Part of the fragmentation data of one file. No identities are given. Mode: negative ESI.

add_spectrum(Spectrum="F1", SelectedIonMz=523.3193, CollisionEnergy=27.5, peakList=[(61.9883, 391), (115.0221, 36), (132.8516, 38), (187.0401, 45), (271.0579, 42), (439.3239, 60), (469.3321, 71), (487.3428, 999), (488.3470, 68), (523.3174, 747)])

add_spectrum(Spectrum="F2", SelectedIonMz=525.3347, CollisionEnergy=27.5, peakList=[(57.0629, 72), (61.9883, 144), (207.1751, 278), (237.1850, 365), (309.7975, 89), (381.9727, 71), (415.7386, 75), (473.3645, 999), (489.3556, 99), (525.3286, 239)])

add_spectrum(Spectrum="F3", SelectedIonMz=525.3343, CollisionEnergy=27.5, peakList=[(61.9882, 132), (74.0206, 123), (93.9922, 105), (95.9821, 100), (205.1594, 117), (207.1752, 192), (219.1765, 242), (237.1851, 375), (247.2291, 140), (473.3620, 999), (489.3574, 186), (525.3351, 376)])

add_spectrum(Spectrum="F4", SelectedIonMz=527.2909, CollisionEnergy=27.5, peakList=[(59.0138, 68), (69.8863, 32), (407.2919, 24), (409.3086, 22), (423.3266, 621), (424.3303, 37), (469.3319, 324), (470.3334, 21), (481.3351, 38), (527.2870, 999)])

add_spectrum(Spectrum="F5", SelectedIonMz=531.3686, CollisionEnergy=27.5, peakList=[(59.0138, 999)])

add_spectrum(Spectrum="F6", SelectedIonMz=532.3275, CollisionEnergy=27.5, peakList=[(61.9883, 999)])

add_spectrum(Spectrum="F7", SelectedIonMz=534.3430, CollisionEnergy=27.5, peakList=[(59.0138, 34), (61.9883, 999)])

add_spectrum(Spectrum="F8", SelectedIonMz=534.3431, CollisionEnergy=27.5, peakList=[(59.0138, 150), (61.9883, 999)])

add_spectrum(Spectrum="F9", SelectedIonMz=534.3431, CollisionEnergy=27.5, peakList=[(59.0138, 125), (61.9883, 999)])

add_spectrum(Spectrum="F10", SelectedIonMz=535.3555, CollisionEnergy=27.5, peakList=[(60.0223, 163), (60.9932, 209), (87.9520, 198), (96.9599, 351), (234.2651, 214), (483.3474, 325), (499.3782, 999), (535.3555, 772)])

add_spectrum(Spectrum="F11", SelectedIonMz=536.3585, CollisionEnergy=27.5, peakList=[(59.0138, 72), (61.9883, 999)])

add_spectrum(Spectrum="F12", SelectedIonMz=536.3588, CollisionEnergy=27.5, peakList=[(61.9883, 999)])

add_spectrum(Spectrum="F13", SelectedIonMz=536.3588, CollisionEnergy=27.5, peakList=[(61.9883, 999)])

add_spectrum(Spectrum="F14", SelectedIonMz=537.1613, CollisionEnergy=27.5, peakList=[(59.0137, 308), (71.0138, 220), (101.0242, 110), (107.0138, 175), (123.0087, 257), (125.0244, 728), (145.0295, 167), (151.0036, 193), (161.0972, 122), (169.0141, 999), (179.1076, 236), (211.0249, 97), (223.0974, 169), (285.0404, 131), (325.1289, 205), (385.1502, 400), (493.1707, 392), (537.1581, 887)])

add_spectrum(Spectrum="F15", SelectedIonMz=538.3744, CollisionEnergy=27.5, peakList=[(61.9883, 999)])

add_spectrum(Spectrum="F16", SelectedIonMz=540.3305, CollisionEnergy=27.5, peakList=[(61.9883, 999), (455.3524, 98), (540.3301, 602)])

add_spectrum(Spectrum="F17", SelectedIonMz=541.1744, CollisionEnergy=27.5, peakList=[(120.9965, 999)])

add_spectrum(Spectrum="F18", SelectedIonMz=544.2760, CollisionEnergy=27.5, peakList=[(61.9883, 999)])

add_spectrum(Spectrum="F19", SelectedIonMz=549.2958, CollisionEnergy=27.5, peakList=[(96.9601, 999)])

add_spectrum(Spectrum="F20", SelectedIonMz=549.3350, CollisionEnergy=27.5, peakList=[(59.0135, 284), (61.9881, 999), (75.0088, 605), (157.9178, 283), (213.9723, 293), (359.3103, 252), (486.1845, 266)])

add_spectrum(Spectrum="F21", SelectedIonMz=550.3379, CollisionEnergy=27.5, peakList=[(61.9883, 999)])

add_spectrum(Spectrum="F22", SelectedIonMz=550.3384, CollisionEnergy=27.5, peakList=[(61.9883, 999), (69.2981, 31)])

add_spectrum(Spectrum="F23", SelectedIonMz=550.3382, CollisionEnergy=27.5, peakList=[(61.9883, 999)])

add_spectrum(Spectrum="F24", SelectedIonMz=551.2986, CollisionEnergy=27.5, peakList=[(59.0137, 207), (61.9883, 999), (96.9600, 117), (282.8341, 88), (305.7971, 81), (338.9633, 80)])

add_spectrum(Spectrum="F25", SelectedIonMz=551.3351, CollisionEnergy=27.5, peakList=[(61.9883, 72), (407.2952, 40), (409.3116, 45), (423.3266, 999), (424.3297, 77), (469.3317, 939), (470.3352, 77), (551.3351, 786)])

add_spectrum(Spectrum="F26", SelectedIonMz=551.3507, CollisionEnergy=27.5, peakList=[(61.9882, 230), (78.9589, 82), (96.9596, 60), (205.2056, 57), (215.0843, 64), (242.8894, 57), (273.1108, 65), (337.2703, 62), (440.9963, 68), (455.0388, 68), (475.3757, 67), (551.3499, 999)])

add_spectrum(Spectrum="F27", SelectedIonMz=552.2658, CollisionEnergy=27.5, peakList=[(61.9883, 999)])

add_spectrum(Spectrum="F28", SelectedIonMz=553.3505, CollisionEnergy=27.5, peakList=[(61.9883, 58), (78.9187, 22), (97.0657, 48), (389.2836, 20), (391.3005, 65), (405.3140, 62), (407.3319, 110), (441.3379, 43), (451.3210, 144), (453.3370, 651), (454.3408, 50), (471.3474, 375), (472.3517, 35), (553.3507, 999)])

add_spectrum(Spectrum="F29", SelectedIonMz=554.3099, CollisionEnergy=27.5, peakList=[(61.9883, 905), (423.3265, 443), (424.3303, 43), (469.3318, 179), (554.3088, 999)])

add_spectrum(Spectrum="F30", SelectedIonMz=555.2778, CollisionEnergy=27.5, peakList=[(99.9258, 89), (100.9336, 48), (115.9207, 999), (555.2779, 660)])

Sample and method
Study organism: Camellia sinensis
Acquired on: Q Exactive
Dataset: Reference metabolome of Camellia sinensis, several tissues, redundant spectra removed
